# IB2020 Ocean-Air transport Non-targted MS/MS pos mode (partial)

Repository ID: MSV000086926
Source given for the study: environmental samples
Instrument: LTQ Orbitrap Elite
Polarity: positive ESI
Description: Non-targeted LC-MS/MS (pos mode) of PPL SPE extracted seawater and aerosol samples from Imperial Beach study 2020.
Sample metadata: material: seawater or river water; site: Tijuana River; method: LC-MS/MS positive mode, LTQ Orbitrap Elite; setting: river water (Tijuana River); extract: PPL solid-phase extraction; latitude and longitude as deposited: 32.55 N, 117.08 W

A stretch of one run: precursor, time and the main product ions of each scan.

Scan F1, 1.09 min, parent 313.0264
{"mz": [163.027, 207.053, 231.053, 233.069, 251.079, 313.025],
 "intensity": [3, 8, 3, 58, 50, 100]}

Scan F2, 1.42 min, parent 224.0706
{"mz": [115.075, 132.080, 164.070, 178.062, 178.085, 192.065, 196.006, 206.079, 206.116, 224.070],
 "intensity": [1, 3, 1, 1, 17, 1, 1, 2, 1, 100]}

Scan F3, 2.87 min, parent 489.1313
{"mz": [277.094, 321.120, 365.146, 409.173, 410.176, 489.129],
 "intensity": [2, 1, 2, 35, 6, 100]}

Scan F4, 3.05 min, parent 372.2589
{"mz": [371.220, 372.109, 372.143, 372.183, 372.215],
 "intensity": [7, 10, 100, 89, 23]}

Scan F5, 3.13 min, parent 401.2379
{"mz": [71.045, 106.889, 111.907, 115.074, 132.123, 133.085, 232.143, 239.747, 311.171, 353.971],
 "intensity": [65, 55, 54, 100, 57, 71, 55, 58, 57, 54]}

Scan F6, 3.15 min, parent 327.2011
{"mz": [115.074, 174.185, 208.027, 277.112, 289.113, 295.129],
 "intensity": [92, 95, 100, 39, 57, 38]}

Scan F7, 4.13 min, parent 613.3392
{"mz": [613.338],
 "intensity": [100]}

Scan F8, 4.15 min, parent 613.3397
{"mz": [613.338],
 "intensity": [100]}

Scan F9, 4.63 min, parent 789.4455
{"mz": [789.442, 789.565, 789.623],
 "intensity": [100, 3, 3]}

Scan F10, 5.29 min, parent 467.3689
{"mz": [54.007, 59.998, 86.041, 95.898, 130.904, 180.160, 218.175, 231.117, 414.158, 432.151],
 "intensity": [50, 51, 54, 66, 57, 65, 100, 61, 73, 56]}

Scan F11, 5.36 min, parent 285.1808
{"mz": [283.052],
 "intensity": [100]}

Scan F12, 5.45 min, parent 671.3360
{"mz": [665.685, 671.332],
 "intensity": [1, 100]}

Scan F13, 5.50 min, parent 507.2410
{"mz": [479.208, 507.235],
 "intensity": [2, 100]}

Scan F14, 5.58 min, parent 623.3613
{"mz": [623.359],
 "intensity": [100]}

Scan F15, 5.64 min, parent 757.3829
{"mz": [757.377],
 "intensity": [100]}

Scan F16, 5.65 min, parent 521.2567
{"mz": [520.169, 521.177, 521.249, 521.322],
 "intensity": [3, 38, 100, 11]}

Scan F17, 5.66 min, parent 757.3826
{"mz": [757.367],
 "intensity": [100]}

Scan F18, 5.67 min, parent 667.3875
{"mz": [102.023, 121.881, 182.842, 286.139, 336.981, 349.176, 489.366, 597.823, 650.359, 667.383],
 "intensity": [4, 4, 4, 4, 4, 5, 6, 4, 4, 100]}

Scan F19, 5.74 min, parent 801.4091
{"mz": [801.397],
 "intensity": [100]}

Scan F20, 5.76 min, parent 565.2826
{"mz": [564.196, 565.203, 565.279],
 "intensity": [6, 20, 100]}

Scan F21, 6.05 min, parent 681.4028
{"mz": [681.400],
 "intensity": [100]}

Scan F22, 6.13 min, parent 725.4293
{"mz": [725.425],
 "intensity": [100]}

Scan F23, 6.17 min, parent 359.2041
{"mz": [99.044, 203.127, 359.204],
 "intensity": [1, 1, 100]}

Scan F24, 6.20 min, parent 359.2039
{"mz": [99.043, 359.201],
 "intensity": [1, 100]}

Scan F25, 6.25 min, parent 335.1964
{"mz": [303.023, 335.201],
 "intensity": [21, 100]}

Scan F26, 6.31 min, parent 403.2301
{"mz": [403.185, 403.234],
 "intensity": [80, 100]}

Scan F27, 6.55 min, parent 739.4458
{"mz": [739.443],
 "intensity": [100]}

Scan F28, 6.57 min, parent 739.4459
{"mz": [739.442, 739.554, 739.605],
 "intensity": [100, 3, 3]}

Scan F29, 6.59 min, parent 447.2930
{"mz": [446.281, 447.291],
 "intensity": [10, 100]}

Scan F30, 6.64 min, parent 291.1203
{"mz": [190.086, 207.112, 291.120],
 "intensity": [1, 2, 100]}

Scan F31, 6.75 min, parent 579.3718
{"mz": [578.360, 579.370],
 "intensity": [14, 100]}

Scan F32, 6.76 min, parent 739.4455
{"mz": [183.921, 225.916, 341.244, 423.143, 494.354, 521.112, 568.470, 573.244, 651.322, 739.441],
 "intensity": [1, 1, 1, 1, 1, 1, 1, 1, 1, 100]}

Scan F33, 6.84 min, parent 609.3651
{"mz": [359.196, 484.279],
 "intensity": [29, 100]}

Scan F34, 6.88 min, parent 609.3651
{"mz": [359.195, 484.278],
 "intensity": [29, 100]}

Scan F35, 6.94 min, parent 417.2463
{"mz": [416.283, 416.350, 417.202, 417.254],
 "intensity": [1, 1, 100, 65]}

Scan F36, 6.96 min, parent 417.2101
{"mz": [130.086],
 "intensity": [100]}

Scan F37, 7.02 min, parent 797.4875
{"mz": [797.484],
 "intensity": [100]}

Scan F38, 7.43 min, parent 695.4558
{"mz": [695.453, 695.561, 695.602],
 "intensity": [100, 3, 3]}

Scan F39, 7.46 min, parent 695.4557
{"mz": [695.453, 695.559, 695.602],
 "intensity": [100, 3, 3]}

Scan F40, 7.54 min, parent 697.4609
{"mz": [696.456, 697.458],
 "intensity": [97, 100]}

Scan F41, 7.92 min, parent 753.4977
{"mz": [753.495, 753.663],
 "intensity": [100, 3]}

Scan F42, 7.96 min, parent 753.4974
{"mz": [753.494],
 "intensity": [100]}

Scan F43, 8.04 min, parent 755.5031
{"mz": [753.494, 755.500],
 "intensity": [46, 100]}

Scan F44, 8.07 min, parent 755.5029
{"mz": [753.494, 755.500],
 "intensity": [51, 100]}

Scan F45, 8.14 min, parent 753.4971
{"mz": [753.494],
 "intensity": [100]}

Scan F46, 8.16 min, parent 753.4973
{"mz": [753.495, 753.663],
 "intensity": [100, 3]}

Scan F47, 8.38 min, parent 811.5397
{"mz": [811.535, 811.665],
 "intensity": [100, 3]}

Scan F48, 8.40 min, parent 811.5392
{"mz": [811.536],
 "intensity": [100]}

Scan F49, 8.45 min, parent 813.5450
{"mz": [811.535, 813.541],
 "intensity": [95, 100]}

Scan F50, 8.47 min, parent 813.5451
{"mz": [811.536, 813.542],
 "intensity": [93, 100]}

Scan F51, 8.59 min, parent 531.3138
{"mz": [531.311],
 "intensity": [100]}

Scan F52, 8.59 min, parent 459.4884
{"mz": [230.247, 280.227, 312.252],
 "intensity": [100, 4, 30]}

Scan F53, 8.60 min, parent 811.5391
{"mz": [809.521, 811.536],
 "intensity": [2, 100]}

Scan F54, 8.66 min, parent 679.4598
{"mz": [679.459],
 "intensity": [100]}

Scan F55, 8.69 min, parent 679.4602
{"mz": [679.458, 679.557],
 "intensity": [100, 3]}

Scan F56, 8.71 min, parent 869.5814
{"mz": [869.577, 869.784],
 "intensity": [100, 3]}

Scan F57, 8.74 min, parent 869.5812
{"mz": [869.578, 869.721, 869.786],
 "intensity": [100, 4, 3]}

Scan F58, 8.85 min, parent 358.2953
{"mz": [130.083, 284.257, 358.295],
 "intensity": [7, 100, 79]}

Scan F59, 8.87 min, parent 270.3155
{"mz": [246.045, 270.315],
 "intensity": [1, 100]}

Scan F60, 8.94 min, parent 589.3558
{"mz": [589.353],
 "intensity": [100]}

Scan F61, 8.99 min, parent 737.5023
{"mz": [737.500, 737.663],
 "intensity": [100, 3]}

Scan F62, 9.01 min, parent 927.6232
{"mz": [927.619, 927.775, 927.850],
 "intensity": [100, 4, 3]}

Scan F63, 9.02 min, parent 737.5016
{"mz": [737.500],
 "intensity": [100]}

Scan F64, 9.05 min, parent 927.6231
{"mz": [927.618, 927.774, 927.849],
 "intensity": [100, 5, 4]}

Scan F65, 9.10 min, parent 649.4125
{"mz": [649.411, 649.545],
 "intensity": [100, 3]}

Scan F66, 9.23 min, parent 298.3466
{"mz": [298.077, 298.120, 298.346],
 "intensity": [31, 2, 100]}

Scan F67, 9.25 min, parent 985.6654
{"mz": [985.661, 985.914],
 "intensity": [100, 3]}

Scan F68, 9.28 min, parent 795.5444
{"mz": [795.542],
 "intensity": [100]}

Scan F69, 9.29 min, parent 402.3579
{"mz": [283.262, 402.354],
 "intensity": [100, 11]}

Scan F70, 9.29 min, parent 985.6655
{"mz": [985.660, 985.830, 985.913],
 "intensity": [100, 5, 4]}

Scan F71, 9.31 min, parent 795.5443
{"mz": [795.541, 795.724],
 "intensity": [100, 3]}

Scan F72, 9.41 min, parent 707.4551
{"mz": [707.452, 707.558, 707.605],
 "intensity": [100, 3, 3]}

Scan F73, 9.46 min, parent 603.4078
{"mz": [561.357, 603.406],
 "intensity": [1, 100]}

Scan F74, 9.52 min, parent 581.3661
{"mz": [581.363],
 "intensity": [100]}

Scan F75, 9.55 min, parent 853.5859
{"mz": [853.582, 853.721, 853.787],
 "intensity": [100, 4, 4]}

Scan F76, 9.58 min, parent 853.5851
{"mz": [853.582, 853.720, 853.787],
 "intensity": [100, 4, 4]}

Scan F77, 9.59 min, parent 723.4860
{"mz": [723.484, 723.595, 723.643],
 "intensity": [100, 3, 3]}

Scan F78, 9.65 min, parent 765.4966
{"mz": [765.494, 765.612, 765.667],
 "intensity": [100, 4, 4]}

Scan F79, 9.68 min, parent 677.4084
{"mz": [677.406],
 "intensity": [100]}

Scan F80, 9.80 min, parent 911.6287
{"mz": [911.623, 911.777, 911.849],
 "intensity": [100, 3, 3]}

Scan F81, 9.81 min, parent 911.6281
{"mz": [911.624],
 "intensity": [100]}

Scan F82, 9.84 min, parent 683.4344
{"mz": [683.432],
 "intensity": [100]}

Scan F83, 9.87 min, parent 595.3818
{"mz": [595.379],
 "intensity": [100]}

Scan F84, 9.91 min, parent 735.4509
{"mz": [735.447],
 "intensity": [100]}

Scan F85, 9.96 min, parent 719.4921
{"mz": [719.488],
 "intensity": [100]}

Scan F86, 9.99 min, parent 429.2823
{"mz": [340.328],
 "intensity": [100]}

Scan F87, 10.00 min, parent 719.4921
{"mz": [365.162, 484.207, 719.489],
 "intensity": [1, 1, 100]}

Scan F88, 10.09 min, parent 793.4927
{"mz": [793.489],
 "intensity": [100]}

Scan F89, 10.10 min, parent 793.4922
{"mz": [793.488, 793.671],
 "intensity": [100, 3]}

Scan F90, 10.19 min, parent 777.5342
{"mz": [777.531],
 "intensity": [100]}

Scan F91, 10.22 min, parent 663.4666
{"mz": [662.440, 663.462],
 "intensity": [4, 100]}

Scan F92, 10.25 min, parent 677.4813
{"mz": [677.478, 677.577, 677.622],
 "intensity": [100, 3, 3]}

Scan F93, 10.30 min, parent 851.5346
{"mz": [851.529, 851.670, 851.731],
 "intensity": [100, 4, 4]}

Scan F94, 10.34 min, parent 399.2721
{"mz": [399.268, 399.307],
 "intensity": [100, 18]}

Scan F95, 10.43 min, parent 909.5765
{"mz": [909.572, 909.725, 909.797],
 "intensity": [100, 3, 3]}

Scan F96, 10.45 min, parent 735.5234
{"mz": [735.520],
 "intensity": [100]}

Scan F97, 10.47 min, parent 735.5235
{"mz": [735.520],
 "intensity": [100]}

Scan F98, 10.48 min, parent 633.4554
{"mz": [632.446, 633.452, 633.582],
 "intensity": [4, 100, 3]}

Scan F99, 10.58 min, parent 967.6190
{"mz": [967.613, 967.782, 967.858],
 "intensity": [100, 4, 4]}

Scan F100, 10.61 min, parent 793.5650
{"mz": [793.562, 793.746],
 "intensity": [100, 3]}
